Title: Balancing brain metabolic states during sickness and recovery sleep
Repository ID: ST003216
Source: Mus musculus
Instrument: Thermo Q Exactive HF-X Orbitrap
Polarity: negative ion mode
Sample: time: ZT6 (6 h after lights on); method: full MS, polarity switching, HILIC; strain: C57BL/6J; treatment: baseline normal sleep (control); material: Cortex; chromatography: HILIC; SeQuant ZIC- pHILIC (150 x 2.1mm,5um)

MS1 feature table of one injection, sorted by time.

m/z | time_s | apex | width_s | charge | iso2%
94.990 | 480 | 6.4e5 | 17 | - | -
78.959 | 480 | 4.2e5 | 5 | - | -
363.023 | 480 | 3.6e5 | 10 | - | -
143.108 | 481 | 2.9e6 | 16 | - | -
178.072 | 481 | 4.6e5 | 10 | - | -
95.980 | 482 | 9.1e5 | 5 | - | -
73.029 | 486 | 1.8e6 | 11 | - | -
290.088 | 486 | 8.3e5 | 9 | 1 | -
130.022 | 486 | 5.0e5 | 62 | - | -
500.126 | 486 | 4.5e5 | 10 | 1 | -
320.092 | 486 | 3.6e5 | 9 | - | -
519.187 | 486 | 2.9e5 | 11 | 1 | -
617.205 | 486 | 2.8e5 | 7 | 1 | -
138.020 | 488 | 3.5e6 | 5 | - | -
165.040 | 488 | 3.2e6 | 16 | 1 | -
174.017 | 488 | 1.7e6 | 10 | - | -
166.994 | 488 | 1.1e6 | 10 | - | -
156.946 | 488 | 9.5e5 | 8 | - | -
181.072 | 489 | 9.0e5 | 7 | - | -
115.076 | 490 | 4.4e6 | 22 | - | -
121.029 | 490 | 3.8e6 | 10 | - | -
93.035 | 490 | 3.5e6 | 10 | - | -
95.980 | 490 | 8.6e5 | 18 | - | -
143.108 | 491 | 2.8e6 | 11 | - | -
383.047 | 491 | 9.7e5 | 33 | - | -
173.009 | 491 | 8.8e5 | 16 | - | -
401.057 | 491 | 6.9e5 | 28 | - | -
112.988 | 491 | 6.3e5 | 23 | - | -
192.023 | 491 | 5.8e5 | 108 | - | -
78.959 | 491 | 4.4e5 | 17 | - | -
333.050 | 491 | 4.2e5 | 9 | - | -
102.020 | 492 | 2.8e5 | 51 | - | -
111.009 | 493 | 2.0e6 | 10 | 1 | -
99.009 | 493 | 7.3e5 | 31 | - | -
115.004 | 493 | 6.1e5 | 8 | - | -
96.977 | 493 | 5.7e5 | 41 | - | -
383.114 | 493 | 2.9e5 | 9 | - | -
190.036 | 494 | 6.5e5 | 50 | - | -
94.990 | 494 | 4.2e5 | 20 | - | -
209.030 | 496 | 1.8e6 | 35 | - | -
83.014 | 496 | 3.5e5 | 60 | - | -
138.020 | 497 | 3.7e6 | 8 | - | -
174.957 | 497 | 3.4e6 | 38 | - | -
111.009 | 497 | 1.8e6 | 6 | - | -
148.033 | 497 | 3.5e5 | 45 | 1 | -
175.043 | 498 | 9.9e5 | 5 | - | -
175.005 | 498 | 5.5e5 | 6 | - | -
84.009 | 499 | 1.6e6 | 10 | - | -
124.007 | 499 | 7.4e5 | 7 | - | -
106.041 | 499 | 4.4e5 | 9 | - | -
101.061 | 500 | 4.2e6 | 57 | - | -
121.029 | 500 | 3.9e6 | 8 | - | -
128.035 | 500 | 2.9e6 | 9 | - | -
73.029 | 500 | 1.9e6 | 12 | - | -
209.030 | 500 | 1.8e6 | 12 | - | -
89.024 | 500 | 1.5e6 | 8 | - | -
165.040 | 500 | 1.5e6 | 12 | - | -
348.933 | 500 | 8.0e5 | 8 | - | -
356.976 | 500 | 5.9e5 | 11 | - | -
372.031 | 500 | 4.1e5 | 8 | - | -
572.080 | 500 | 4.0e5 | 7 | 1 | -
105.936 | 500 | 3.3e5 | 50 | - | -
115.004 | 501 | 4.4e6 | 6 | - | -
385.062 | 501 | 4.0e6 | 13 | 1 | 2
93.034 | 501 | 3.8e6 | 15 | - | -
174.957 | 501 | 3.7e6 | 4 | - | -
118.051 | 501 | 3.4e6 | 4 | 1 | -
219.175 | 501 | 3.1e6 | 8 | - | -
373.039 | 501 | 1.9e6 | 7 | 1 | 38
350.049 | 501 | 9.6e5 | 10 | - | -
350.931 | 501 | 7.9e5 | 8 | 1 | -
386.112 | 501 | 6.1e5 | 10 | 1 | -
365.036 | 501 | 6.0e5 | 12 | 1 | -
350.989 | 501 | 2.8e5 | 8 | - | -
263.070 | 501 | 2.7e5 | 8 | - | -
87.045 | 502 | 3.5e6 | 61 | - | -
253.002 | 502 | 1.1e6 | 9 | - | -
71.014 | 502 | 6.7e5 | 59 | - | -
234.923 | 502 | 6.2e5 | 58 | - | -
234.991 | 502 | 4.6e5 | 8 | - | -
257.007 | 502 | 4.1e5 | 9 | - | -
362.103 | 502 | 3.3e5 | 18 | - | -
389.013 | 502 | 2.8e5 | 7 | - | -
115.004 | 503 | 4.4e6 | 9 | 1 | -
157.123 | 503 | 4.2e6 | 68 | - | -
143.108 | 503 | 3.2e6 | 24 | - | -
156.946 | 503 | 1.3e6 | 16 | - | -
322.021 | 503 | 9.3e5 | 6 | - | -
113.024 | 503 | 8.8e5 | 20 | - | -
437.020 | 503 | 4.3e5 | 7 | - | -
421.079 | 503 | 3.9e5 | 8 | - | -
217.003 | 503 | 3.1e5 | 18 | - | -
121.029 | 505 | 4.1e6 | 3 | - | -
118.051 | 505 | 3.8e6 | 8 | 1 | -
358.046 | 505 | 2.4e6 | 10 | 1 | 45
73.029 | 505 | 2.0e6 | 19 | - | -
123.061 | 505 | 1.7e6 | 9 | - | -
335.095 | 505 | 1.7e6 | 7 | - | -
393.048 | 505 | 6.6e5 | 10 | 1 | -
278.998 | 505 | 5.9e5 | 17 | - | -
321.013 | 505 | 4.4e5 | 6 | - | -
299.031 | 505 | 3.3e5 | 6 | - | -
299.971 | 505 | 2.7e5 | 6 | - | -
121.029 | 506 | 4.0e6 | 6 | - | -
271.004 | 506 | 2.2e6 | 7 | - | -
96.970 | 506 | 2.0e6 | 6 | - | -
175.028 | 506 | 1.9e6 | 9 | - | -
175.038 | 506 | 3.7e5 | 11 | - | -
201.021 | 506 | 3.3e5 | 13 | - | -
175.005 | 507 | 1.3e6 | 8 | 1 | -
175.032 | 507 | 6.7e5 | 9 | - | -
299.054 | 507 | 6.5e5 | 10 | 1 | -
171.006 | 508 | 2.0e6 | 4 | - | -
89.024 | 508 | 1.5e6 | 30 | - | -
175.030 | 508 | 1.4e6 | 11 | - | -
157.123 | 510 | 4.0e6 | 15 | - | -
363.074 | 510 | 5.9e5 | 8 | - | -
197.022 | 511 | 3.6e6 | 4 | - | -
78.959 | 511 | 1.4e6 | 11 | 1 | -
76.970 | 511 | 8.4e5 | 88 | - | -
874.096 | 511 | 6.0e5 | 12 | 1 | 45
316.034 | 511 | 3.3e5 | 15 | - | -
93.034 | 512 | 3.9e6 | 10 | - | -
106.981 | 512 | 5.4e5 | 7 | - | -
80.965 | 512 | 4.3e5 | 9 | - | -
499.051 | 513 | 2.6e6 | 12 | 1 | 17
111.947 | 513 | 1.8e6 | 10 | - | -
624.066 | 513 | 1.1e6 | 11 | 1 | 28
749.082 | 513 | 7.6e5 | 13 | 1 | 30
81.953 | 513 | 6.2e5 | 12 | - | -
250.021 | 513 | 4.2e5 | 8 | - | -
121.029 | 515 | 4.1e6 | 7 | - | -
129.092 | 515 | 2.5e6 | 21 | - | -
226.048 | 515 | 2.4e6 | 7 | - | -
125.004 | 515 | 2.1e6 | 11 | - | -
506.125 | 515 | 8.1e5 | 8 | - | -
631.140 | 515 | 5.0e5 | 8 | - | -
230.020 | 515 | 2.7e5 | 9 | - | -
78.959 | 516 | 2.0e6 | 9 | 1 | -
152.996 | 516 | 7.6e5 | 10 | - | -
124.410 | 516 | 5.2e5 | 9 | - | -
123.606 | 516 | 5.2e5 | 9 | - | -
167.011 | 516 | 3.6e5 | 8 | - | -
756.155 | 516 | 2.7e5 | 10 | - | -
242.080 | 517 | 7.1e5 | 10 | - | -
181.027 | 517 | 6.4e5 | 11 | - | -
96.977 | 517 | 6.0e5 | 50 | - | -
157.123 | 518 | 3.9e6 | 7 | - | -
121.029 | 519 | 3.9e6 | 10 | - | -
304.071 | 519 | 1.7e6 | 11 | 1 | -
179.056 | 519 | 6.3e5 | 31 | - | -
630.121 | 519 | 3.9e5 | 4 | - | -
505.106 | 519 | 3.8e5 | 4 | - | -
254.034 | 519 | 3.3e5 | 12 | - | -
138.019 | 520 | 3.8e6 | 19 | - | -
93.035 | 520 | 3.7e6 | 9 | - | -
95.980 | 520 | 7.9e5 | 69 | - | -
113.024 | 520 | 6.6e5 | 11 | - | -
80.965 | 520 | 2.8e5 | 11 | - | -
129.019 | 521 | 4.0e6 | 7 | - | -
219.175 | 521 | 3.1e6 | 27 | - | -
87.009 | 521 | 2.5e6 | 10 | - | -
129.092 | 521 | 2.5e6 | 9 | - | -
387.165 | 521 | 1.8e6 | 7 | 1 | -
195.051 | 521 | 1.7e6 | 9 | - | -
511.161 | 521 | 4.2e5 | 4 | - | -
367.105 | 521 | 4.2e5 | 6 | - | -
101.061 | 522 | 4.3e6 | 12 | - | -
471.070 | 522 | 3.8e6 | 6 | 1 | 3
125.018 | 522 | 5.4e5 | 9 | - | -
386.146 | 522 | 3.6e5 | 4 | - | -
255.077 | 522 | 2.8e5 | 6 | - | -
310.125 | 524 | 9.9e5 | 8 | - | -
202.072 | 524 | 8.9e5 | 8 | - | -
341.150 | 524 | 4.3e5 | 11 | - | -
134.047 | 524 | 4.0e5 | 7 | - | -
346.092 | 524 | 2.8e5 | 12 | - | -
112.051 | 525 | 4.2e6 | 6 | 1 | -
138.019 | 525 | 3.5e6 | 11 | - | -
87.045 | 525 | 3.0e6 | 9 | 1 | 6
73.029 | 525 | 1.8e6 | 7 | - | -
84.009 | 525 | 1.6e6 | 26 | 1 | -
346.065 | 525 | 1.5e6 | 9 | - | -
131.059 | 525 | 1.3e6 | 10 | - | -
392.201 | 525 | 1.2e6 | 8 | 1 | -
346.072 | 525 | 8.7e5 | 8 | - | -
89.037 | 525 | 5.7e5 | 9 | - | -
283.114 | 525 | 4.9e5 | 10 | - | -
739.265 | 525 | 4.3e5 | 8 | 1 | -
654.340 | 525 | 2.8e5 | 7 | - | -
347.053 | 526 | 4.0e6 | 10 | - | -
110.985 | 526 | 2.3e6 | 4 | - | -
477.125 | 526 | 1.0e6 | 8 | 1 | -
608.195 | 526 | 9.8e5 | 8 | 1 | -
92.047 | 526 | 8.6e5 | 10 | - | -
121.029 | 527 | 3.5e6 | 11 | - | -
86.515 | 527 | 2.3e6 | 9 | - | -
86.516 | 527 | 1.9e6 | 9 | - | -
96.020 | 527 | 5.2e5 | 10 | - | -
86.766 | 527 | 2.8e5 | 7 | - | -
145.050 | 528 | 3.9e5 | 12 | - | -
664.118 | 528 | 3.1e5 | 9 | - | -
424.033 | 529 | 6.7e5 | 10 | - | -
253.130 | 529 | 4.3e5 | 9 | - | -
458.048 | 530 | 8.9e5 | 6 | - | -
242.055 | 530 | 3.3e5 | 7 | - | -
87.009 | 531 | 2.0e6 | 10 | - | -
272.089 | 531 | 1.8e6 | 3 | - | -
106.041 | 531 | 5.7e5 | 7 | - | -
153.036 | 531 | 4.3e5 | 4 | - | -
138.020 | 532 | 3.3e6 | 9 | - | -
80.975 | 532 | 1.6e6 | 21 | - | -
116.928 | 532 | 5.1e5 | 12 | - | -
172.958 | 532 | 3.6e5 | 4 | - | -
121.029 | 534 | 4.1e6 | 16 | - | -
157.123 | 534 | 4.0e6 | 18 | - | -
653.140 | 534 | 2.8e6 | 7 | 1 | -
84.009 | 534 | 1.6e6 | 67 | - | -
431.091 | 534 | 7.9e5 | 12 | - | -
172.901 | 534 | 4.8e5 | 28 | - | -
188.962 | 534 | 2.8e5 | 7 | - | -
418.069 | 535 | 1.0e6 | 8 | 1 | -
306.090 | 535 | 7.0e5 | 11 | - | -
306.059 | 535 | 4.1e5 | 10 | - | -
306.031 | 536 | 1.2e6 | 12 | 1 | -
286.060 | 536 | 4.4e5 | 10 | - | -
185.057 | 536 | 3.2e5 | 9 | - | -
197.057 | 536 | 2.8e5 | 10 | - | -
138.020 | 537 | 3.7e6 | 14 | - | -
153.532 | 537 | 1.0e6 | 8 | 2 | -
228.099 | 537 | 8.6e5 | 8 | - | -
210.088 | 537 | 7.9e5 | 6 | - | -
129.541 | 537 | 4.4e5 | 8 | - | -
161.045 | 538 | 3.4e6 | 10 | 1 | -
613.161 | 538 | 3.0e6 | 8 | 1 | 7
87.045 | 538 | 2.9e6 | 7 | - | -
76.520 | 538 | 2.4e6 | 10 | - | -
307.074 | 538 | 2.3e6 | 10 | - | -
188.056 | 538 | 2.2e6 | 3 | - | -
76.521 | 538 | 2.1e6 | 10 | - | -
288.066 | 538 | 1.5e6 | 10 | - | -
254.078 | 538 | 1.3e6 | 10 | - | -
388.058 | 538 | 8.8e5 | 7 | - | -
143.046 | 538 | 6.1e5 | 9 | - | -
160.007 | 538 | 6.0e5 | 9 | - | -
969.187 | 538 | 5.9e5 | 8 | 1 | -
218.067 | 538 | 5.7e5 | 8 | - | -
135.541 | 538 | 5.1e5 | 8 | - | -
177.034 | 538 | 3.9e5 | 10 | - | -
260.089 | 538 | 3.5e5 | 8 | - | -
257.054 | 538 | 3.3e5 | 7 | - | -
153.067 | 538 | 2.9e5 | 9 | - | -
76.771 | 538 | 2.8e5 | 10 | - | -
808.172 | 538 | 2.7e5 | 6 | - | -
410.050 | 538 | 2.7e5 | 9 | - | -
109.041 | 539 | 3.9e5 | 11 | - | -
328.058 | 540 | 1.4e6 | 13 | 1 | -
227.044 | 540 | 8.6e5 | 6 | - | -
291.131 | 540 | 7.4e5 | 6 | - | -
210.088 | 540 | 5.9e5 | 4 | - | -
125.035 | 540 | 5.2e5 | 7 | - | -
635.143 | 540 | 4.7e5 | 8 | - | -
482.040 | 540 | 4.2e5 | 10 | - | -
167.044 | 540 | 3.6e5 | 9 | - | -
313.113 | 540 | 2.9e5 | 8 | - | -
87.045 | 541 | 3.1e6 | 9 | - | -
145.047 | 541 | 1.6e6 | 7 | - | -
145.065 | 541 | 1.3e6 | 9 | - | -
145.075 | 541 | 1.2e6 | 8 | - | -
89.024 | 541 | 1.0e6 | 10 | - | -
101.072 | 541 | 8.0e5 | 9 | - | -
648.193 | 541 | 6.4e5 | 9 | 1 | -
145.066 | 541 | 5.9e5 | 8 | - | -
174.899 | 541 | 5.4e5 | 27 | - | -
145.051 | 541 | 4.3e5 | 25 | - | -
145.072 | 541 | 3.4e5 | 8 | - | -
107.025 | 541 | 3.0e5 | 8 | - | -
115.076 | 542 | 4.4e6 | 8 | - | -
147.066 | 542 | 1.0e6 | 7 | - | -
146.077 | 542 | 4.6e5 | 7 | - | -
131.046 | 544 | 1.7e6 | 9 | - | -
121.041 | 544 | 7.3e5 | 16 | - | -
126.031 | 544 | 3.2e5 | 69 | - | -
670.175 | 544 | 2.9e5 | 8 | - | -
144.067 | 545 | 4.6e5 | 10 | - | -
146.561 | 545 | 4.3e5 | 10 | - | -
145.533 | 545 | 4.0e5 | 10 | - | -
231.062 | 546 | 1.1e6 | 9 | - | -
263.009 | 546 | 7.6e5 | 9 | - | -
365.135 | 546 | 6.7e5 | 8 | - | -
85.278 | 546 | 6.7e5 | 10 | - | -
85.279 | 546 | 5.4e5 | 10 | - | -
517.073 | 546 | 4.8e5 | 8 | - | -
134.049 | 546 | 4.4e5 | 10 | - | -
453.101 | 546 | 4.3e5 | 11 | - | -
103.053 | 546 | 2.9e5 | 7 | - | -
174.956 | 547 | 4.1e6 | 7 | - | -
147.043 | 547 | 2.1e6 | 10 | - | -
174.040 | 547 | 1.6e6 | 3 | - | -
293.099 | 547 | 1.1e6 | 8 | - | -
510.144 | 547 | 7.1e5 | 7 | - | -
683.226 | 547 | 6.0e5 | 7 | - | -
357.134 | 547 | 5.0e5 | 11 | - | -
107.066 | 547 | 4.6e5 | 8 | - | -
496.148 | 547 | 3.6e5 | 7 | - | -
131.001 | 547 | 3.2e5 | 10 | - | -
122.042 | 547 | 2.9e5 | 8 | - | -
100.040 | 547 | 2.8e5 | 10 | - | -
146.052 | 548 | 1.4e6 | 6 | - | -
146.055 | 548 | 1.2e6 | 8 | - | -
146.038 | 548 | 9.6e5 | 9 | - | -
146.053 | 548 | 7.4e5 | 8 | - | -
146.078 | 548 | 6.8e5 | 9 | - | -
168.028 | 548 | 6.6e5 | 12 | - | -
341.097 | 548 | 5.0e5 | 6 | - | -
245.971 | 548 | 4.7e5 | 11 | - | -
466.123 | 548 | 4.4e5 | 10 | - | -
439.086 | 548 | 4.2e5 | 8 | - | -
71.014 | 548 | 3.3e5 | 10 | - | -
494.176 | 548 | 3.2e5 | 9 | - | -
125.024 | 548 | 3.0e5 | 11 | - | -
151.056 | 548 | 3.0e5 | 10 | - | -
146.049 | 549 | 3.4e6 | 8 | - | -
175.025 | 549 | 1.9e6 | 10 | - | -
315.081 | 549 | 1.7e6 | 9 | 1 | -
102.047 | 549 | 3.7e5 | 4 | - | -
128.047 | 549 | 2.8e5 | 10 | - | -
128.038 | 549 | 2.7e5 | 10 | - | -
219.175 | 550 | 3.5e6 | 45 | - | -
158.952 | 550 | 2.4e6 | 3 | - | -
146.032 | 550 | 2.2e6 | 7 | - | -
501.068 | 550 | 1.2e6 | 6 | 1 | -
163.073 | 550 | 1.1e6 | 50 | - | -
261.073 | 550 | 9.4e5 | 8 | - | -
254.698 | 550 | 5.0e5 | 10 | - | -
671.229 | 550 | 3.8e5 | 4 | - | -
143.108 | 551 | 3.4e6 | 28 | - | -
87.045 | 551 | 3.0e6 | 7 | - | -
250.010 | 551 | 6.9e5 | 6 | - | -
329.112 | 551 | 6.8e5 | 7 | - | -
516.157 | 551 | 6.0e5 | 6 | - | -
606.157 | 551 | 5.4e5 | 6 | 1 | -
343.057 | 551 | 4.5e5 | 12 | - | -
204.051 | 551 | 4.1e5 | 6 | - | -
251.973 | 551 | 3.8e5 | 4 | - | -
766.109 | 551 | 3.7e5 | 9 | - | -
388.058 | 551 | 3.7e5 | 6 | - | -
80.980 | 551 | 3.0e5 | 3 | - | -
105.774 | 551 | 2.8e5 | 6 | - | -
157.123 | 553 | 4.2e6 | 19 | - | -
214.048 | 553 | 1.6e6 | 3 | - | -
236.929 | 553 | 7.9e5 | 11 | - | -
382.550 | 553 | 6.2e5 | 9 | - | -
292.062 | 553 | 5.6e5 | 11 | - | -
411.094 | 553 | 3.4e5 | 4 | - | -
140.941 | 553 | 3.1e5 | 8 | - | -
505.073 | 553 | 3.0e5 | 4 | - | -
154.027 | 553 | 2.8e5 | 7 | - | -
101.061 | 554 | 4.3e6 | 50 | - | -
96.970 | 554 | 4.1e6 | 11 | - | -
178.054 | 554 | 2.3e6 | 4 | - | -
264.041 | 554 | 2.1e6 | 7 | - | -
152.012 | 554 | 1.0e6 | 10 | - | -
115.040 | 554 | 1.0e6 | 143 | - | -
346.023 | 554 | 6.7e5 | 6 | - | -
96.970 | 555 | 4.0e6 | 30 | - | -
174.059 | 555 | 2.9e6 | 4 | - | -
122.985 | 555 | 1.1e6 | 10 | - | -
95.962 | 555 | 8.4e5 | 8 | - | -
184.938 | 555 | 7.8e5 | 9 | - | -
428.004 | 555 | 5.1e5 | 7 | - | -
129.056 | 555 | 5.0e5 | 124 | - | -
82.979 | 555 | 4.8e5 | 8 | - | -
222.923 | 556 | 4.4e6 | 8 | - | -
204.913 | 556 | 2.1e6 | 7 | - | -
286.895 | 556 | 1.1e6 | 7 | - | -
244.939 | 556 | 8.4e5 | 7 | - | -
282.890 | 556 | 6.7e5 | 8 | - | -
278.004 | 556 | 5.1e5 | 13 | - | -
113.061 | 556 | 2.7e5 | 8 | - | -
156.030 | 557 | 4.2e6 | 4 | - | -
180.900 | 557 | 2.3e6 | 4 | - | -
357.107 | 557 | 4.5e5 | 11 | - | -
223.923 | 557 | 3.0e5 | 6 | - | -
256.023 | 558 | 3.7e6 | 9 | 1 | -
296.030 | 558 | 1.2e6 | 7 | - | -
439.089 | 558 | 7.2e5 | 9 | - | -
479.096 | 558 | 3.4e5 | 6 | - | -
135.045 | 558 | 3.4e5 | 137 | - | -
80.965 | 558 | 2.8e5 | 19 | - | -
160.061 | 559 | 1.5e6 | 8 | - | -
196.023 | 559 | 4.2e5 | 17 | - | -
96.993 | 559 | 4.2e5 | 10 | - | -
304.016 | 559 | 3.2e5 | 6 | - | -
173.374 | 560 | 1.2e6 | 7 | 2 | -
174.711 | 560 | 1.1e6 | 7 | - | -
318.012 | 560 | 5.2e5 | 7 | - | -
532.155 | 560 | 5.2e5 | 10 | - | -
429.104 | 560 | 4.6e5 | 7 | - | -
133.027 | 560 | 4.5e5 | 9 | - | -
